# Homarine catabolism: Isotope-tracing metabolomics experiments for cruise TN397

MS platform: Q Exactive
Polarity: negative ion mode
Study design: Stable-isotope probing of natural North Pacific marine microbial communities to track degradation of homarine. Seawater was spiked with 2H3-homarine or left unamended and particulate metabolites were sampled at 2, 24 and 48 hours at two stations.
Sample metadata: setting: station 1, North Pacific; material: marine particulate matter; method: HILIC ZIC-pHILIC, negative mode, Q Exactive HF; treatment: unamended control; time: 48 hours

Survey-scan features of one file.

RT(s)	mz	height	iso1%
107	101.0345	1.0e5	-
107	117.0447	1.0e5	-
107	93.0276	9.7e4	-
107	176.0571	9.3e4	-
107	93.0194	9.1e4	-
107	178.0728	8.9e4	-
107	110.0713	8.3e4	-
107	158.0352	8.0e4	-
107	151.0505	7.9e4	-
107	137.0710	7.0e4	-
107	119.0434	6.8e4	-
107	187.0981	6.8e4	-
107	241.0845	6.4e4	-
107	189.0890	6.2e4	-
107	152.0820	5.0e4	-
107	137.0823	5.0e4	-
107	105.9824	4.9e4	-
107	151.0697	4.1e4	-
108	224.9847	2.4e5	-
108	152.0457	1.7e5	-
108	248.7664	7.1e4	-
108	218.1045	6.8e4	-
108	223.0972	6.2e4	-
108	172.0702	5.4e4	-
108	124.0088	4.9e4	-
109	146.0714	3.3e5	-
109	137.0235	2.6e5	-
109	129.0547	2.1e5	-
109	61.0359	1.4e5	-
109	96.0080	1.3e5	-
109	107.0491	1.1e5	-
109	142.0401	1.0e5	-
109	465.1979	1.0e5	-
109	215.1046	7.7e4	-
109	211.0974	7.0e4	-
109	147.0556	6.9e4	-
109	141.0660	6.9e4	-
109	164.0569	6.0e4	-
109	112.0141	6.0e4	-
110	156.0558	1.4e5	-
110	204.0887	1.3e5	-
110	199.0066	1.3e5	-
110	154.0865	1.2e5	-
110	180.0330	1.1e5	-
110	179.0344	1.1e5	-
110	174.0666	1.0e5	-
110	205.0727	1.0e5	-
110	160.0836	9.6e4	-
110	139.0615	9.4e4	-
110	200.0574	8.7e4	-
110	123.0302	7.9e4	-
110	165.0913	7.0e4	-
110	168.0770	6.2e4	-
110	135.0191	5.4e4	-
110	217.0843	4.6e4	-
110	255.0996	4.6e4	-
111	287.1290	6.3e4	-
111	183.1021	5.4e4	-
111	169.0136	5.0e4	-
111	109.9409	4.8e4	-
112	138.0300	1.2e5	-
112	165.0185	8.3e4	-
112	95.9750	7.3e4	-
112	131.0434	7.3e4	-
112	230.1047	6.7e4	-
112	187.1334	5.6e4	-
112	207.0882	5.2e4	-
112	69.0082	3.5e5	-
112	119.0604	2.3e5	-
112	73.0157	2.2e5	-
112	148.0620	1.9e5	-
112	200.0937	1.9e5	-
112	163.0393	1.6e5	-
112	305.1244	9.8e4	-
112	199.0734	8.9e4	-
112	193.0727	8.4e4	-
112	176.0935	8.0e4	-
112	243.0998	6.7e4	-
112	215.0931	6.2e4	-
112	170.0466	5.8e4	-
113	186.0779	4.8e5	12
113	171.0114	4.5e5	-
113	89.0133	3.3e5	-
113	173.0825	3.2e5	-
113	189.0776	3.0e5	-
113	107.0369	2.4e5	-
113	76.0028	2.1e5	-
113	173.0461	1.9e5	-
113	158.0464	1.9e5	-
113	216.0888	1.6e5	-
113	188.0935	1.4e5	-
113	185.0825	1.4e5	-
113	183.0670	1.4e5	-
113	210.0782	1.3e5	-
113	158.0716	1.3e5	-
113	146.0544	1.3e5	-
113	169.0509	1.2e5	-
113	239.1057	1.1e5	-
113	134.0588	9.8e4	-
113	176.0823	9.5e4	-
113	121.0590	9.3e4	-
113	201.0890	9.3e4	-
113	66.0166	8.8e4	-
113	229.0843	7.7e4	-
113	85.0031	7.7e4	-
113	117.0910	6.5e4	-
113	124.0587	6.2e4	-
113	242.1046	6.2e4	-
113	116.0342	5.9e4	-
113	106.0601	5.4e4	-
113	135.0384	5.1e4	-
114	93.0334	4.5e5	-
114	61.0174	3.9e5	-
114	98.9547	3.5e5	-
114	84.0079	2.2e5	-
114	138.0187	1.7e5	-
114	85.0396	1.2e5	-
114	80.0242	1.1e5	-
114	93.0447	1.1e5	-
114	134.0544	7.6e4	-
114	167.0194	6.9e4	-
114	226.9613	4.8e4	-
115	86.0236	4.9e5	-
115	112.0505	1.7e5	-
115	72.9919	1.1e5	-
115	126.0299	1.0e5	-
115	100.0029	7.7e4	-
115	99.0553	7.4e4	-
115	219.0521	7.2e4	-
115	126.0663	6.7e4	-
115	128.0343	6.3e4	-
116	131.0704	1.7e5	-
116	115.0291	1.2e5	-
116	245.1032	1.1e5	-
116	213.0436	8.4e4	-
116	111.0439	5.8e4	-
116	119.0480	5.3e4	-
117	139.0028	6.4e4	-
118	104.0243	2.1e5	-
118	68.0242	1.0e5	-
118	238.1276	5.3e4	-
119	96.0556	5.5e5	-
119	107.0240	5.4e5	-
119	93.0083	5.0e5	-
119	134.0714	4.8e5	-
119	138.0663	4.7e5	-
119	116.0243	4.2e5	-
119	65.9974	4.1e5	-
119	67.0289	4.0e5	-
119	162.0665	3.9e5	-
119	121.0397	3.8e5	-
119	108.0192	3.7e5	-
119	172.0622	3.4e5	-
119	177.0775	3.2e5	-
119	123.0666	2.6e5	-
119	162.0777	2.6e5	-
119	161.0826	2.6e5	-
119	84.0192	2.3e5	-
119	94.0287	2.2e5	-
119	190.0729	2.1e5	-
119	160.0621	2.1e5	-
119	174.0778	2.0e5	-
119	160.0509	2.0e5	-
119	187.0619	2.0e5	-
119	133.0397	1.9e5	-
119	146.0351	1.8e5	-
119	202.0731	1.8e5	-
119	79.0290	1.6e5	-
119	139.0504	1.5e5	-
119	133.0590	1.5e5	-
119	84.0272	1.5e5	-
119	213.0890	1.5e5	-
119	225.0891	1.5e5	-
119	147.0304	1.4e5	-
119	164.0822	1.4e5	-
119	149.0824	1.3e5	-
119	188.0573	1.3e5	-
119	94.0035	1.2e5	-
119	228.0888	1.1e5	-
119	203.0933	1.1e5	-
119	178.0615	1.1e5	-
119	196.0624	1.1e5	-
119	157.0862	1.0e5	-
119	237.0893	1.0e5	-
119	125.0710	8.8e4	-
119	96.0192	8.3e4	-
120	119.0240	2.1e5	-
120	184.0623	1.9e5	-
120	114.0186	1.6e5	-
120	123.0189	1.4e5	-
120	110.0236	1.3e5	-
120	155.0354	1.3e5	-
120	93.0195	1.2e5	-
120	143.0354	1.1e5	-
120	61.0271	1.1e5	-
120	141.0186	1.0e5	-
120	419.1559	8.0e4	-
120	99.0077	4.7e4	-
122	222.9697	5.0e4	-
123	259.0823	5.1e4	-
